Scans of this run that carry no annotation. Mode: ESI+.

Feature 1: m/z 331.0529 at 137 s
207.073 (14); 225.088 (110); 243.054 (15); 251.098 (18); 269.080 (267)
271.061 (28); 273.177 (10); 287.136 (999); 313.305 (16)

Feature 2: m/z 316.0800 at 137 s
136.178 (163); 139.184 (14); 154.148 (223); 156.156 (161); 181.196 (118)
183.092 (108); 193.087 (15); 195.134 (182); 197.159 (22); 199.194 (52)
207.147 (88); 209.242 (15); 211.123 (269); 212.144 (37); 213.154 (83)
225.161 (150); 239.152 (999); 240.135 (60); 253.188 (313); 254.241 (18)
255.280 (88); 256.247 (393); 258.154 (214); 269.185 (12); 271.146 (299)
272.105 (17); 297.181 (29)

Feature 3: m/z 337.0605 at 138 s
132.044 (71); 138.099 (83); 146.083 (39); 160.061 (34); 175.063 (240)
178.014 (44); 187.094 (15); 189.074 (15); 189.983 (14); 203.095 (999)
204.018 (697); 205.047 (19); 213.092 (31); 217.092 (620); 218.076 (11)
221.075 (128); 229.086 (13); 231.110 (14); 233.078 (202); 235.173 (30)
247.106 (909); 248.102 (26); 261.069 (18); 275.124 (63); 277.136 (29)
278.100 (23); 279.140 (627); 280.120 (16); 291.061 (155); 293.130 (119)
319.127 (29)

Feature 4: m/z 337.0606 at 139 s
132.017 (65); 138.067 (74); 146.006 (37); 160.079 (26); 175.070 (243)
178.019 (43); 189.056 (19); 190.030 (13); 203.086 (999); 204.019 (712)
205.048 (18); 213.059 (23); 217.058 (632); 221.076 (111); 229.064 (10)
231.167 (10); 233.085 (189); 235.084 (35); 247.082 (917); 248.119 (21)
249.133 (13); 261.113 (22); 275.095 (60); 277.116 (31); 278.148 (20)
279.106 (611); 280.189 (12); 291.117 (148); 293.104 (97); 319.139 (25)

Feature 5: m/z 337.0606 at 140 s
132.010 (68); 138.086 (66); 146.084 (35); 160.063 (28); 175.051 (231)
178.015 (34); 187.080 (11); 189.053 (14); 190.037 (22); 191.022 (10)
203.066 (999); 204.016 (692); 205.046 (21); 213.204 (33); 217.098 (630)
218.123 (13); 221.076 (118); 231.100 (13); 233.099 (226); 235.056 (27)
247.086 (916); 248.091 (20); 249.112 (13); 261.080 (24); 275.124 (72)
277.071 (19); 278.096 (20); 279.097 (624); 280.042 (10); 291.107 (132)
293.123 (111); 319.158 (32)

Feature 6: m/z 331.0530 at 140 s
206.988 (13); 225.081 (121); 243.124 (17); 251.087 (13); 269.110 (279)
271.125 (22); 287.119 (999)

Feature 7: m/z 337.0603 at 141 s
132.022 (75); 138.074 (58); 146.031 (42); 160.072 (35); 174.102 (11)
175.050 (259); 178.023 (50); 187.112 (10); 189.067 (15); 190.002 (15)
191.097 (12); 203.061 (999); 204.019 (729); 205.059 (19); 213.088 (27)
217.068 (693); 217.993 (19); 221.073 (110); 229.160 (16); 231.173 (12)
233.088 (225); 235.071 (35); 247.097 (966); 248.145 (33); 261.088 (16)
275.103 (74); 277.077 (32); 278.106 (23); 279.105 (674); 280.101 (26)
291.086 (164); 293.112 (125); 319.128 (24)

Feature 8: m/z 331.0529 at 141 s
225.072 (121); 243.086 (14); 251.107 (21); 269.154 (293); 271.216 (28)
287.155 (999); 313.284 (15)

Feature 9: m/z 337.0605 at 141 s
132.072 (65); 138.098 (72); 146.077 (32); 160.077 (34); 174.086 (11)
175.104 (222); 178.051 (40); 187.152 (11); 189.113 (24); 190.181 (16)
191.200 (11); 203.126 (999); 204.039 (713); 205.080 (20); 213.079 (30)
217.097 (627); 218.106 (13); 221.115 (112); 229.089 (17); 233.133 (215)
235.152 (36); 247.137 (937); 248.038 (23); 249.109 (13); 261.126 (18)
275.161 (67); 277.141 (35); 278.121 (25); 279.141 (658); 280.164 (16)
291.127 (155); 293.187 (114); 319.173 (30)

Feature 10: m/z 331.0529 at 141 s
207.050 (15); 225.123 (126); 243.154 (11); 251.126 (25); 269.120 (273)
271.159 (24); 273.247 (10); 287.164 (999)

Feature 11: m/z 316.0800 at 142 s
136.133 (201); 138.143 (338); 139.118 (12); 154.101 (228); 155.078 (12)
156.116 (166); 160.186 (12); 163.137 (92); 165.131 (15); 166.144 (38)
167.165 (10); 168.095 (81); 183.107 (120); 193.067 (16); 195.104 (203)
197.085 (21); 199.073 (46); 207.122 (94); 209.131 (11); 211.065 (306)
212.068 (39); 213.092 (88); 225.127 (155); 239.114 (999); 240.093 (92)
253.156 (347); 254.179 (21); 255.211 (94); 256.228 (428); 258.149 (264)
269.081 (13); 271.147 (365); 272.140 (19); 297.141 (35)

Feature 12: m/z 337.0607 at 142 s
132.022 (82); 138.086 (71); 146.050 (44); 160.065 (40); 174.081 (13)
175.083 (247); 178.026 (41); 187.134 (12); 189.024 (16); 189.995 (17)
191.201 (10); 203.064 (999); 204.008 (744); 204.962 (19); 213.050 (29)
217.084 (634); 221.090 (108); 229.179 (17); 233.072 (207); 235.098 (29)
247.078 (976); 248.049 (15); 249.113 (12); 261.205 (16); 275.110 (81)
277.134 (29); 278.118 (25); 279.094 (654); 280.021 (13); 291.106 (153)
293.125 (123); 319.120 (28)

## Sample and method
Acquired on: LTQ Orbitrap Velos (Thermo Scientific)
Study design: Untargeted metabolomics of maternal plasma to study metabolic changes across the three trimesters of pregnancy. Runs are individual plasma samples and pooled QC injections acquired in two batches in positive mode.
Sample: run type: pooled QC
Dataset: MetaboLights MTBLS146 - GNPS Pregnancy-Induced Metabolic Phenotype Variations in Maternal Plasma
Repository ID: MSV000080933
